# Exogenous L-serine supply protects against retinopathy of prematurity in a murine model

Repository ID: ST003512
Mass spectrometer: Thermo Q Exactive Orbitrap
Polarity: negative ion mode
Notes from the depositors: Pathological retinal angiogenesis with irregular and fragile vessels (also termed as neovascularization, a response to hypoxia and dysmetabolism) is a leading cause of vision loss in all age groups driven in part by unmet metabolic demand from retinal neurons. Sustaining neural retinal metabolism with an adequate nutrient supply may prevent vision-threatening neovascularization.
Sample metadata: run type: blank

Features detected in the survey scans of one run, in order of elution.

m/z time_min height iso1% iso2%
161.0454 8.68 1.8e4 - -
143.0348 8.68 1.1e4 - -
213.0767 8.68 6.7e3 - -
204.9332 8.70 6.9e3 - -
222.0824 8.70 6.3e3 - -
93.0445 8.72 1.4e4 - -
232.9122 8.72 7.4e3 - -
154.0606 8.72 6.6e3 - -
137.0341 8.74 3.0e4 - -
94.9238 8.74 1.8e4 - -
287.9102 8.74 1.8e4 - -
319.0064 8.74 1.4e4 - -
215.0313 8.74 6.8e3 - -
98.9655 8.74 6.6e3 - -
366.8846 8.74 6.4e3 - -
270.8970 8.74 6.0e3 - -
109.0029 8.74 5.5e3 - -
92.9267 8.77 3.1e4 - -
252.9771 8.77 2.5e4 - -
96.9683 8.77 2.1e4 - -
230.9151 8.77 1.7e4 - -
220.9695 8.77 1.6e4 - -
241.0289 8.77 1.6e4 - -
293.0271 8.77 9.9e3 - -
243.0261 8.77 8.6e3 - -
289.9073 8.77 7.9e3 - -
222.9666 8.77 7.6e3 - -
84.7972 8.77 5.9e3 - -
138.8586 8.79 1.7e4 - -
212.9270 8.79 1.1e4 - -
226.8000 8.79 7.7e3 - -
135.9695 8.79 6.0e3 - -
152.9378 8.79 5.7e3 - -
364.8877 8.81 1.2e4 - -
268.9002 8.81 9.5e3 - -
193.0127 8.81 8.3e3 - -
227.7920 8.81 6.8e3 - -
328.9577 8.81 6.2e3 - -
225.7945 8.84 2.5e4 - -
224.8020 8.84 1.5e4 - -
216.8288 8.88 2.6e4 - -
117.0192 8.90 1.4e4 - -
103.0022 8.90 7.0e3 - -
107.0548 8.90 6.7e3 - -
119.0347 8.90 6.6e3 - -
163.0233 8.93 1.7e4 - -
106.0202 8.93 1.1e4 - -
269.1144 8.95 5.6e3 - -
94.9627 8.97 2.1e4 - -
149.0453 8.97 1.8e4 - -
172.9158 8.97 1.2e4 - -
106.0598 8.97 9.5e3 - -
118.9924 8.97 7.3e3 - -
195.9675 8.97 6.2e3 - -
293.1781 8.97 5.4e3 - -
88.5015 9.00 5.7e3 - -
69.9269 9.00 5.5e3 - -
227.0343 9.02 7.4e3 - -
99.9244 9.02 7.0e3 - -
471.1165 9.04 5.4e3 - -
358.8789 9.07 6.1e3 - -
304.0650 9.11 1.1e4 - -
354.8643 9.11 5.6e3 - -
341.2049 9.11 5.5e3 - -
270.8793 9.16 7.6e3 - -
94.9623 9.18 2.3e4 - -
176.9277 9.18 1.9e4 - -
172.9150 9.18 1.4e4 - -
118.9918 9.18 8.3e3 - -
86.0315 9.18 7.4e3 - -
332.8826 9.18 6.8e3 - -
154.9106 9.18 6.5e3 - -
76.9565 9.18 6.1e3 - -
210.9998 9.21 2.4e4 - -
117.0191 9.21 8.1e3 - -
218.8267 9.21 5.9e3 - -
121.0280 9.23 2.0e4 - -
271.0559 9.23 6.0e3 - -
84.7978 9.23 5.9e3 - -
283.0298 9.27 1.0e4 - -
136.0317 9.27 9.8e3 - -
197.0206 9.32 5.9e3 - -
78.3956 9.32 5.8e3 - -
95.9747 9.34 1.6e4 - -
172.9162 9.34 9.4e3 - -
179.9958 9.34 5.4e3 - -
313.9296 9.37 1.6e4 - -
147.0292 9.37 9.1e3 - -
76.9808 9.37 6.1e3 - -
172.9972 9.39 1.1e4 - -
119.0389 9.39 7.9e3 - -
95.9842 9.39 5.7e3 - -
187.0610 9.41 8.6e3 - -
178.9821 9.43 2.6e4 - -
94.9958 9.43 2.3e4 - -
136.9350 9.43 1.2e4 - -
136.8616 9.43 8.6e3 - -
154.9805 9.43 6.7e3 - -
182.9298 9.43 5.9e3 - -
183.0297 9.43 5.6e3 - -
195.9675 9.43 5.5e3 - -
108.0319 9.46 6.4e3 - -
187.0612 9.48 1.5e4 - -
161.0454 9.48 1.1e4 - -
218.1032 9.48 6.2e3 - -
164.0643 9.48 5.5e3 - -
72.9918 9.50 9.6e3 - -
169.0504 9.50 5.8e3 - -
189.0767 9.53 1.8e4 - -
172.9148 9.53 1.4e4 - -
106.0202 9.53 1.0e4 - -
117.0190 9.53 7.1e3 - -
193.0716 9.53 6.1e3 - -
112.9841 9.53 5.9e3 - -
95.9842 9.53 5.7e3 - -
293.8897 9.55 1.6e4 - -
218.9748 9.55 1.3e4 - -
179.0544 9.57 3.1e4 - -
234.9310 9.57 2.2e4 - -
192.9017 9.57 1.1e4 - -
121.0197 9.57 6.3e3 - -
175.9527 9.57 6.0e3 - -
114.9003 9.59 1.2e4 - -
159.0080 9.59 1.2e4 - -
150.9455 9.59 7.1e3 - -
220.8858 9.62 1.1e4 - -
137.0341 9.62 7.5e3 - -
204.9118 9.64 3.3e4 - -
172.9275 9.64 1.1e4 - -
216.9203 9.64 1.1e4 - -
256.9130 9.64 6.1e3 - -
88.5011 9.64 5.6e3 - -
94.9962 9.66 1.9e4 - -
69.9267 9.66 5.5e3 - -
264.9141 9.71 7.3e3 - -
146.9644 9.71 7.1e3 - -
297.2421 9.71 6.1e3 - -
94.9957 9.73 2.2e4 - -
186.9997 9.73 1.0e4 - -
95.9842 9.73 6.1e3 - -
222.0831 9.73 5.7e3 - -
139.9830 9.76 1.6e4 - -
122.9661 9.76 1.3e4 - -
262.9164 9.76 1.0e4 - -
135.0297 9.76 7.7e3 - -
338.8586 9.76 5.9e3 - -
279.2317 9.76 5.8e3 - -
165.0569 9.78 1.9e4 - -
136.8616 9.78 1.7e4 - -
164.9800 9.78 1.7e4 - -
175.0611 9.78 1.6e4 - -
331.0704 9.78 1.2e4 - -
161.0453 9.78 1.0e4 - -
224.8019 9.78 7.8e3 - -
178.0606 9.78 6.3e3 - -
148.0613 9.80 1.9e4 - -
260.8784 9.80 6.1e3 - -
167.0560 9.85 6.9e3 - -
323.1673 9.85 5.8e3 - -
210.9123 9.87 2.7e4 - -
116.0703 9.87 1.3e4 - -
311.9003 9.87 1.0e4 - -
156.9500 9.87 1.0e4 - -
218.0211 9.87 8.5e3 - -
354.0304 9.87 6.9e3 - -
242.0397 9.87 6.4e3 - -
202.0470 9.89 2.0e4 - -
94.9628 9.89 2.0e4 - -
190.0923 9.89 1.9e4 - -
106.0202 9.89 6.8e3 - -
88.5017 9.89 5.9e3 - -
189.0768 9.92 2.1e4 - -
94.9620 9.94 1.9e4 - -
149.0454 9.94 1.8e4 - -
115.0386 9.94 8.2e3 - -
175.0611 9.96 2.0e4 - -
173.0818 9.96 1.6e4 - -
187.0612 9.96 1.5e4 - -
117.0192 9.96 9.6e3 - -
242.1033 9.96 6.6e3 - -
201.0879 9.96 6.2e3 - -
115.0287 9.96 6.1e3 - -
255.0987 9.96 6.0e3 - -
218.1033 9.96 5.5e3 - -
213.0155 9.98 8.1e3 - -
129.0906 9.98 6.2e3 - -
94.9961 10.01 2.3e4 - -
173.0438 10.01 9.0e3 - -
154.9808 10.01 7.2e3 - -
172.9155 10.08 1.4e4 - -
193.0127 10.08 5.5e3 - -
129.0542 10.10 5.9e3 - -
164.0338 10.10 5.7e3 - -
149.0454 10.12 1.2e4 - -
334.9371 10.12 1.0e4 - -
94.9960 10.14 2.2e4 - -
208.8341 10.14 5.7e3 - -
424.0315 10.17 1.4e4 - -
390.0183 10.17 8.2e3 - -
103.9975 10.17 5.9e3 - -
368.0364 10.19 3.2e4 10 -
384.0103 10.19 7.4e3 - -
95.9843 10.19 6.5e3 - -
428.0031 10.19 6.1e3 - -
191.0545 10.22 2.0e4 - -
209.8264 10.22 5.9e3 - -
285.2697 10.24 5.9e3 - -
267.2317 10.24 5.7e3 - -
175.0612 10.26 1.3e4 - -
189.0766 10.26 1.2e4 - -
216.0877 10.26 7.7e3 - -
197.9961 10.26 7.6e3 - -
187.0610 10.26 7.4e3 - -
94.9621 10.28 2.0e4 - -
149.0453 10.28 1.3e4 - -
181.0127 10.33 2.1e4 - -
76.9809 10.33 6.4e3 - -
175.0612 10.35 1.2e4 - -
109.0029 10.35 5.4e3 - -
149.0454 10.38 8.9e3 - -
94.9624 10.42 2.3e4 - -
383.1129 10.42 1.4e4 - -
118.9919 10.42 7.6e3 - -
154.9110 10.42 6.6e3 - -
76.9563 10.42 6.1e3 - -
245.0419 10.42 5.4e3 - -
172.9151 10.45 1.5e4 - -
95.9843 10.45 7.2e3 - -
78.3953 10.45 6.7e3 - -
116.8985 10.45 5.7e3 - -
183.0100 10.45 5.6e3 - -
159.0283 10.47 7.8e3 - -
337.0763 10.47 5.5e3 - -
256.9597 10.49 2.5e4 - -
130.0495 10.49 1.3e4 - -
195.9379 10.49 1.2e4 - -
210.9301 10.49 7.2e3 - -
276.9303 10.49 6.8e3 - -
145.0505 10.52 3.4e4 - -
94.9961 10.52 2.3e4 - -
172.9975 10.52 1.2e4 - -
189.0767 10.52 1.0e4 - -
222.0836 10.52 5.9e3 - -
268.9066 10.54 6.3e3 - -
228.9305 10.56 1.7e4 - -
262.9061 10.56 7.8e3 - -
342.9965 10.56 6.4e3 - -
78.3954 10.56 6.0e3 - -
234.9200 10.58 2.4e4 - -
167.9818 10.58 1.4e4 - -
250.9050 10.58 1.3e4 - -
228.9140 10.58 9.1e3 - -
136.8616 10.58 7.3e3 - -
606.0730 10.58 6.8e3 - -
310.8764 10.58 6.7e3 - -
558.0629 10.58 6.0e3 - -
222.9135 10.61 1.4e4 - -
175.0595 10.61 1.3e4 - -
87.0438 10.61 1.1e4 - -
197.9924 10.63 2.0e4 - -
156.9535 10.63 1.8e4 - -
178.9325 10.63 9.5e3 - -
184.9928 10.63 9.3e3 - -
300.9029 10.63 6.9e3 - -
233.9228 10.65 3.2e4 - -
94.9962 10.65 2.4e4 - -
188.9378 10.65 1.9e4 - -
216.9204 10.65 1.1e4 - -
176.9277 10.68 1.7e4 - -
188.9641 10.68 1.5e4 - -
316.8766 10.68 1.2e4 - -
177.0389 10.68 1.2e4 - -
182.9954 10.68 6.1e3 - -
235.1691 10.68 6.0e3 - -
161.0440 10.70 3.3e4 - -
172.9153 10.70 1.8e4 - -
101.0230 10.70 1.4e4 - -
160.9479 10.70 6.3e3 - -
76.9565 10.70 5.9e3 - -
170.0808 10.70 5.7e3 - -
304.9266 10.72 1.1e4 - -
312.8976 10.72 7.5e3 - -
118.9924 10.72 6.4e3 - -
162.9585 10.74 2.6e4 - -
94.9625 10.74 2.1e4 - -
114.0547 10.74 1.4e4 - -
136.9350 10.74 1.2e4 - -
111.9696 10.74 1.1e4 - -
136.8615 10.74 6.8e3 - -
154.9110 10.74 6.3e3 - -
277.9992 10.74 5.8e3 - -
131.0348 10.77 3.4e4 - -
267.0710 10.77 3.4e4 - -
137.0261 10.77 1.7e4 19 -
294.8868 10.77 1.1e4 - -
149.0453 10.77 7.5e3 - -
187.0605 10.77 6.7e3 - -
145.0127 10.79 2.2e4 - -
172.9984 10.79 9.8e3 - -
207.8639 10.79 7.2e3 - -
205.0703 10.81 2.6e4 - -
214.9676 10.81 6.1e3 - -
298.0225 10.84 3.4e4 - -
87.0075 10.84 3.0e4 - -
292.7659 10.84 8.7e3 - -
316.0329 10.86 9.4e3 - -
181.0702 10.88 1.6e4 - -
345.0091 10.88 1.2e4 - -
111.0186 10.88 1.1e4 - -
209.0288 10.88 9.9e3 - -
401.0043 10.88 7.6e3 - -
221.0293 10.91 3.7e4 - -
134.8646 10.91 3.1e4 - -
223.7970 10.91 2.9e4 - -
221.7991 10.91 2.9e4 - -
241.0105 10.91 2.8e4 - -
224.8021 10.91 1.5e4 - -
225.7944 10.91 1.3e4 - -
295.7687 10.91 9.1e3 - -
220.1773 10.91 7.2e3 - -
195.0284 10.91 6.4e3 - -
94.9963 10.93 2.0e4 - -
73.0282 10.93 1.3e4 - -
161.0075 10.93 8.6e3 - -
110.9838 10.93 5.8e3 - -
662.1010 10.95 2.2e4 24 -
94.9627 10.95 2.0e4 - -
148.9716 10.95 9.7e3 - -
187.0610 10.95 6.6e3 - -
149.0452 10.95 6.4e3 - -
99.0073 10.95 6.4e3 - -
188.9641 10.97 1.3e4 - -
111.0073 10.97 7.4e3 - -
199.9677 10.97 5.8e3 - -
94.9621 11.00 2.3e4 - -
198.9896 11.00 1.4e4 - -
175.0611 11.00 9.8e3 - -
145.0505 11.02 3.0e4 - -
131.0348 11.02 2.9e4 - -
540.0525 11.02 1.4e4 - -
90.0085 11.02 1.2e4 - -
149.0453 11.02 1.2e4 - -
216.0877 11.02 7.8e3 - -
95.9842 11.02 6.5e3 - -
93.0082 11.02 6.0e3 - -
166.0607 11.02 5.6e3 - -
152.9848 11.04 3.2e4 - -
244.9597 11.04 1.4e4 - -
189.0768 11.04 1.0e4 - -
238.8874 11.04 9.6e3 - -
244.9044 11.07 1.4e4 - -
237.0881 11.07 5.8e3 - -
183.0100 11.07 5.7e3 - -
168.9472 11.09 1.2e4 - -
226.9491 11.09 7.5e3 - -
238.8993 11.09 7.1e3 - -
178.9614 11.09 6.0e3 - -
278.8800 11.09 5.5e3 - -
94.9957 11.11 2.2e4 - -
235.9521 11.11 2.0e4 - -
267.0709 11.11 1.4e4 - -
138.9400 11.11 7.9e3 - -
234.9275 11.11 6.3e3 - -
228.9568 11.11 6.0e3 - -
166.9559 11.11 5.6e3 - -
260.8785 11.13 7.3e3 - -
187.0608 11.13 5.5e3 - -
119.0395 11.16 6.0e3 - -
94.9627 11.18 2.1e4 - -
208.0189 11.20 2.2e4 - -
168.9792 11.20 1.2e4 - -
192.9867 11.20 9.9e3 - -
273.9909 11.20 9.0e3 - -
223.9929 11.20 8.5e3 - -
341.9916 11.20 8.2e3 - -
149.0454 11.20 7.7e3 - -
289.9648 11.20 7.6e3 - -
241.9946 11.20 6.4e3 - -
363.9734 11.20 6.1e3 - -
300.0477 11.20 6.0e3 - -
181.0127 11.23 3.2e4 - -
117.0179 11.23 2.1e4 - -
184.0004 11.23 2.0e4 - -
320.0096 11.23 1.5e4 - -
152.0581 11.23 1.4e4 - -
248.9823 11.23 1.3e4 - -
315.0797 11.23 1.2e4 - -
202.0018 11.23 1.1e4 - -
212.9611 11.23 1.1e4 - -
210.9998 11.23 7.2e3 - -
200.9581 11.23 7.2e3 - -
337.0616 11.23 6.2e3 - -
397.9868 11.25 1.2e4 - -
205.0702 11.27 1.8e4 - -
293.0412 11.27 1.3e4 - -
146.0760 11.27 1.1e4 - -
175.0607 11.27 8.1e3 - -
200.9848 11.30 3.1e4 - -
375.9485 11.30 2.8e4 14 -
271.0028 11.30 2.7e4 - -
